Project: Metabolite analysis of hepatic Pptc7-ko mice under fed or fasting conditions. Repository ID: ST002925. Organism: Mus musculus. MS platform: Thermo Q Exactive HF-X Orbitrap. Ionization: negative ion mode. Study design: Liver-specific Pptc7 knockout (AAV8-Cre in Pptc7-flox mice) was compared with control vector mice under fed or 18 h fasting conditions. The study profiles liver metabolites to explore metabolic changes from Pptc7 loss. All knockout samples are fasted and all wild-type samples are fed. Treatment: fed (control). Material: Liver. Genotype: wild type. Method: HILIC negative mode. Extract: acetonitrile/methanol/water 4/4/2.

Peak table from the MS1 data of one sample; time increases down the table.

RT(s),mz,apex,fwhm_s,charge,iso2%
1198,155.037,8.6e5,27,-,-
1200,154.875,2.0e6,2,-,-
1200,155.125,1.7e6,4,-,-
1200,172.809,1.4e6,2,-,-
1200,173.103,1.2e6,2,-,-
1200,140.907,1.0e6,2,-,-
1200,141.123,8.7e5,4,-,-
1200,232.693,7.4e5,2,-,-
1200,233.152,6.9e5,4,-,-
1201,136.990,2.3e6,61,-,-
1202,84.950,1.4e6,15,-,-
1202,120.037,1.0e6,11,-,-
1206,120.037,9.8e5,3,-,-
1208,96.976,7.9e5,82,-,-
1209,134.046,1.2e6,49,-,-
1209,154.965,7.4e5,5,-,-
1210,140.985,1.4e6,11,-,-
1210,120.037,1.0e6,3,-,-
1210,172.916,5.8e5,13,-,-
1211,155.038,6.7e5,8,-,-
1215,84.950,1.3e6,28,-,-
1215,115.039,6.9e5,89,-,-
1216,120.037,1.1e6,5,-,-
1219,76.969,8.2e5,6,-,-
1220,120.037,1.1e6,3,-,-
1220,88.987,1.3e6,16,-,-
1220,172.998,6.2e5,15,-,-
1222,172.914,6.2e5,15,-,-
1223,76.969,9.4e5,23,-,-
1225,155.125,1.4e6,5,-,-
1225,173.103,1.0e6,10,-,-
1225,140.907,8.0e5,5,-,-
1225,141.123,7.3e5,4,-,-
1226,91.029,1.1e6,26,-,-
1227,155.035,8.7e5,35,-,-
1228,95.979,1.5e6,59,-,-
1229,155.038,7.4e5,7,-,-
1229,134.046,1.8e6,14,-,-
1229,88.039,9.0e5,66,-,-
1230,91.029,9.3e5,15,-,-
1231,88.987,1.2e6,2,-,-
1232,84.950,1.2e6,3,-,-
1232,155.128,7.2e5,4,-,-
1233,88.987,1.4e6,4,-,-
1233,140.985,1.3e6,15,-,-
1233,154.966,8.2e5,13,-,-
1237,88.987,1.2e6,14,-,-
1239,120.037,1.1e6,21,-,-
1240,134.046,1.4e6,2,-,-
1240,154.875,1.1e6,3,-,-
1240,155.125,1.1e6,3,-,-
1240,99.005,9.7e5,138,-,-
1240,172.809,7.8e5,3,-,-
1240,173.103,7.8e5,3,-,-
1243,75.008,6.6e5,35,-,-
1244,134.046,4.1e6,7,1,-
1244,124.006,1.6e6,5,-,-
1244,88.039,1.3e6,16,-,-
1244,112.051,1.2e6,15,-,-
1244,101.023,9.4e5,97,-,-
1244,74.024,8.2e5,27,-,-
1244,154.876,1.2e6,3,-,-
1244,99.006,8.4e5,2,-,-
1244,172.810,8.1e5,3,-,-
1248,120.037,1.1e6,6,-,-
1248,95.979,1.5e6,4,-,-
1248,75.008,6.5e5,23,-,-
1250,140.985,1.3e6,3,-,-
1251,120.037,1.1e6,6,-,-
1252,76.969,9.0e5,18,-,-
1252,155.124,6.6e5,7,-,-
1252,156.990,4.0e6,483,-,-
1252,134.046,2.6e6,5,-,-
1252,103.039,1.4e6,156,-,-
1252,166.017,7.0e5,5,-,-
1255,172.809,9.4e5,6,-,-
1256,140.985,1.4e6,10,-,-
1256,154.966,8.3e5,14,-,-
1259,120.037,1.1e6,6,-,-
1262,95.979,1.4e6,11,-,-
1263,84.950,1.3e6,10,-,-
1263,120.037,1.0e6,6,-,-
1266,76.969,9.5e5,11,-,-
1266,155.037,6.5e5,9,-,-
1266,136.990,2.1e6,22,-,-
1266,84.950,1.5e6,7,-,-
1267,103.039,1.1e6,32,-,-
1267,96.975,9.4e5,71,-,-
1267,127.000,9.0e5,141,-,-
1268,124.001,6.5e5,28,-,-
1268,120.037,1.0e6,3,-,-
1269,155.035,7.1e5,6,-,-
1270,134.046,1.3e6,13,-,-
1270,114.935,8.4e5,10,-,-
1271,95.979,1.1e6,24,-,-
1273,76.969,8.5e5,6,-,-
1275,116.024,1.4e6,70,-,-
1275,154.964,6.0e5,3,-,-
1276,84.950,1.5e6,5,-,-
1276,155.037,6.6e5,13,-,-
1276,155.128,6.1e5,17,-,-
1277,114.935,1.0e6,7,-,-
1279,155.124,1.2e6,10,-,-
1279,114.935,1.1e6,5,-,-
1279,173.102,6.9e5,12,1,-
1280,136.990,1.8e6,45,-,-
1280,154.876,1.8e6,14,-,-
1280,84.950,1.4e6,4,-,-
1280,140.907,1.2e6,14,-,-
1280,172.810,1.0e6,14,-,-
1280,141.123,7.8e5,10,-,-
1280,232.694,6.4e5,14,-,-
1280,146.850,6.3e5,12,-,-
1284,116.024,1.2e6,4,-,-
1285,140.985,9.4e5,4,-,-
1285,114.935,1.1e6,6,-,-
1287,123.901,8.0e5,48,-,-
1288,73.028,1.1e6,178,-,-
1289,112.051,1.2e6,9,-,-
1292,114.935,1.0e6,8,-,-
1293,154.876,1.0e6,3,-,-
1293,140.908,7.5e5,4,-,-
1294,120.037,8.0e5,8,-,-
1295,167.931,1.5e6,110,-,-
1295,116.024,1.4e6,4,-,-
1297,112.051,1.4e6,7,-,-
1297,114.935,1.1e6,3,-,-
1299,76.969,6.3e5,4,-,-
1300,114.935,1.1e6,4,-,-
1301,140.985,7.7e5,7,-,-
1302,128.034,1.1e6,11,-,-
1302,84.950,1.4e6,23,-,-
1302,68.013,7.2e5,36,-,-
1304,155.124,6.5e5,11,-,-
1304,76.969,5.8e5,5,-,-
1304,114.935,1.0e6,3,-,-
1304,154.876,8.2e5,8,-,-
1307,114.935,9.9e5,8,-,-
1308,101.060,5.9e5,31,-,-
1309,120.037,5.8e5,5,-,-
1310,98.948,6.4e5,10,-,-
1313,96.008,7.3e5,14,-,-
1316,93.008,7.7e5,9,-,-
1316,120.037,6.0e5,14,-,-
1316,128.034,1.6e6,16,-,-
1319,73.028,2.8e6,28,-,-
1319,98.948,1.6e6,10,-,-
1319,197.962,1.3e6,13,-,-
1319,96.008,7.7e5,34,-,-
1320,158.911,8.1e5,79,-,-
1320,194.988,7.1e5,14,-,-
1321,112.051,1.8e6,39,1,-
1322,146.849,7.5e5,7,-,-
1322,140.907,6.9e5,6,-,-
1323,135.970,2.2e6,19,-,-
1323,91.029,1.5e6,80,-,-
1324,124.006,1.2e6,7,-,-
1324,119.946,1.0e6,58,-,-
1324,317.902,8.4e5,5,-,-
1325,155.124,8.4e5,6,-,-
1325,233.152,1.4e6,2,-,-
1325,76.969,1.3e6,4,-,-
1325,311.252,8.0e5,2,-,-
1325,293.212,6.8e5,2,-,-
1326,210.931,1.8e6,14,-,-
1326,130.956,1.5e6,21,-,-
1326,232.986,9.9e5,5,-,-
1326,91.029,9.7e5,3,-,-
1327,174.961,1.1e6,19,-,-
1328,233.978,8.7e5,12,-,-
1328,288.909,6.9e5,10,-,-
1328,174.954,4.4e6,57,-,-
1328,208.934,4.4e6,18,-,-
1328,73.028,2.7e6,11,-,-
1328,95.979,9.9e5,19,-,-
1328,295.941,7.9e5,14,-,-
1328,292.800,7.1e5,21,-,-
1329,235.921,3.4e6,23,-,-
1329,353.857,1.8e6,18,-,-
1329,354.854,1.6e6,16,-,-
1329,296.884,1.2e6,17,-,-
1329,435.806,7.4e5,25,-,-
1329,412.824,5.2e6,16,1,22
1329,295.887,3.6e6,24,-,-
1329,214.914,2.3e6,24,-,-
1329,286.912,1.7e6,15,-,-
1329,275.879,1.4e6,18,-,-
1329,374.840,1.3e6,44,-,-
1329,156.943,9.0e5,33,-,-
1329,154.966,6.8e5,16,-,-
1330,448.846,3.0e6,15,1,-
1330,550.769,2.0e6,11,1,37
1330,314.894,1.5e6,21,-,-
1330,91.029,1.1e6,7,-,-
1330,590.760,9.2e5,16,1,-
1330,276.876,8.4e5,21,-,-
1330,253.217,7.8e5,40,-,-
1330,486.802,7.6e5,24,-,-
1330,136.935,7.4e5,27,-,-
1330,209.934,6.3e5,11,-,-
